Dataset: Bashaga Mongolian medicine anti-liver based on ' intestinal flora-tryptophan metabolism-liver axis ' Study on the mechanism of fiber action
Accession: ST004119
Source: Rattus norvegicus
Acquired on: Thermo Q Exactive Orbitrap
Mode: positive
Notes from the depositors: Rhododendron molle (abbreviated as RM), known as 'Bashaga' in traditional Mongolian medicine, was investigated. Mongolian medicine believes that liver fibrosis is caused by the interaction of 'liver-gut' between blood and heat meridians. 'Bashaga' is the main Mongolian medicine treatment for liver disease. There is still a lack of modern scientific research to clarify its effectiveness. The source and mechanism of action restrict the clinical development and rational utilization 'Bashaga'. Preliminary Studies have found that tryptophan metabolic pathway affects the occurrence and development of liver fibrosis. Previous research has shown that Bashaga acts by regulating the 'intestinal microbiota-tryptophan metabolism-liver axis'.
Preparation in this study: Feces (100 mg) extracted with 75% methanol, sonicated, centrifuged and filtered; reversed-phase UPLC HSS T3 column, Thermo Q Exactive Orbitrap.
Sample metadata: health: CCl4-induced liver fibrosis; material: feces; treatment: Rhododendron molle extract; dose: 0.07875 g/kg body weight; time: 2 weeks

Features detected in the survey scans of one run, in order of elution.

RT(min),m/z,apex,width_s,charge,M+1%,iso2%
7.22,291.1953,1.6e6,8,-,-,-
7.22,185.1324,1.5e6,10,-,-,-
7.22,163.1116,1.5e6,10,-,-,-
7.22,192.0655,1.4e6,12,-,-,-
7.22,358.3312,1.4e6,8,-,-,-
7.22,311.2730,1.4e6,10,-,-,-
7.22,289.2161,1.4e6,10,-,-,-
7.22,277.2161,1.3e6,53,-,-,-
7.22,153.0910,8.2e5,15,-,-,-
7.22,257.1897,6.4e5,10,-,-,-
7.22,283.2055,5.8e5,8,-,-,-
7.22,564.3310,5.7e5,12,-,-,-
7.22,497.3233,5.6e5,34,-,-,-
7.22,143.0855,4.9e5,8,-,-,-
7.22,155.1066,4.7e5,15,-,-,-
7.22,213.1637,4.3e5,17,-,-,-
7.22,255.2105,4.2e5,27,-,-,-
7.26,286.2559,1.4e6,15,-,-,-
7.26,273.1847,1.3e6,10,-,-,-
7.26,315.2318,1.2e6,10,-,-,-
7.26,203.1428,1.2e6,10,-,-,-
7.26,169.1223,1.0e6,10,-,-,-
7.26,132.0808,9.1e5,8,-,-,-
7.26,117.0701,9.1e5,10,-,-,-
7.26,151.1118,8.4e5,12,-,-,-
7.26,123.1170,8.1e5,10,-,-,-
7.26,421.3394,6.2e5,21,-,-,-
7.26,483.3085,5.4e5,21,-,-,-
7.26,547.3610,4.1e5,30,-,-,-
7.26,529.2718,3.4e5,14,-,-,-
7.29,239.1429,2.4e6,19,2,22,-
7.29,429.2404,2.0e6,6,-,-,-
7.29,600.3585,2.0e6,12,1,40,-
7.29,284.3310,1.2e6,23,-,-,-
7.29,515.3711,8.5e5,81,1,33,-
7.29,489.2143,8.5e5,12,-,-,-
7.29,157.1011,7.4e5,17,-,-,-
7.29,236.6401,7.1e5,14,-,-,-
7.29,309.2055,5.9e5,13,-,-,-
7.29,545.3444,5.3e5,19,-,-,-
7.33,892.5506,2.5e6,8,1,59,-
7.33,337.2524,2.4e6,8,-,-,-
7.33,516.2332,1.7e6,14,-,-,-
7.33,342.3368,1.6e6,8,-,-,-
7.33,865.5320,1.6e6,12,-,-,-
7.33,415.1880,1.0e6,8,-,-,-
7.33,338.2554,9.8e5,8,-,-,-
7.33,299.2579,9.2e5,8,-,-,-
7.33,485.3239,7.9e5,17,-,-,-
7.33,529.2494,4.9e5,17,-,-,-
7.33,335.2189,4.7e5,8,-,-,-
7.33,200.2298,4.7e5,27,-,-,-
7.33,529.3504,4.0e5,8,-,-,-
7.33,240.1594,4.0e5,13,-,-,-
7.36,405.3146,1.0e6,17,-,-,-
7.36,391.3354,9.4e5,8,-,-,-
7.36,445.3675,8.9e5,9,1,29,-
7.36,219.1380,7.1e5,13,-,-,-
7.36,397.3101,6.6e5,36,-,-,-
7.36,472.2738,6.2e5,11,-,-,-
7.36,445.3311,5.3e5,9,-,-,-
7.36,385.3462,4.6e5,6,-,-,-
7.36,328.3212,4.3e5,11,-,-,-
7.36,247.2055,4.3e5,9,-,-,-
7.36,302.2687,4.2e5,13,-,-,-
7.36,245.1535,3.7e5,15,-,-,-
7.36,377.3205,3.4e5,13,-,-,-
7.36,671.3670,2.9e5,11,-,-,-
7.36,587.3833,2.7e5,32,-,-,-
7.36,278.2195,1.8e5,9,-,-,-
7.36,130.1636,1.7e5,24,-,-,-
7.36,124.0397,1.7e5,63,-,-,-
7.40,293.2109,1.7e6,13,-,-,-
7.40,441.3722,1.7e6,11,-,-,-
7.40,503.3706,1.6e6,17,1,39,-
7.40,498.3271,9.9e5,11,-,-,-
7.40,455.3517,9.7e5,15,-,-,-
7.40,437.3415,7.6e5,13,-,-,-
7.40,170.0965,6.3e5,25,-,-,-
7.40,689.4001,6.3e5,11,-,-,-
7.40,471.3471,5.3e5,11,-,-,-
7.40,413.3046,5.0e5,15,-,-,-
7.40,154.0050,4.2e5,67,-,-,-
7.40,164.0669,3.9e5,61,-,-,-
7.40,359.1849,3.7e5,11,-,-,-
7.40,453.3360,3.5e5,13,-,-,-
7.40,104.0308,3.3e5,58,-,-,-
7.40,103.5080,2.5e5,50,-,-,-
7.40,171.9848,2.4e5,13,-,-,-
7.40,387.2892,2.2e5,13,-,-,-
7.40,475.3044,2.1e5,13,-,-,-
7.43,122.5474,1.8e6,17,-,-,-
7.43,139.0179,1.5e6,71,-,-,-
7.43,123.0406,9.3e5,17,-,-,-
7.43,423.3622,7.7e5,13,-,-,-
7.43,470.3629,7.1e5,11,-,-,-
7.43,391.2455,6.4e5,13,1,27,-
7.43,190.9794,3.3e5,13,-,-,-
7.43,439.2845,3.0e5,11,-,-,-
7.43,489.3570,2.9e5,15,-,-,-
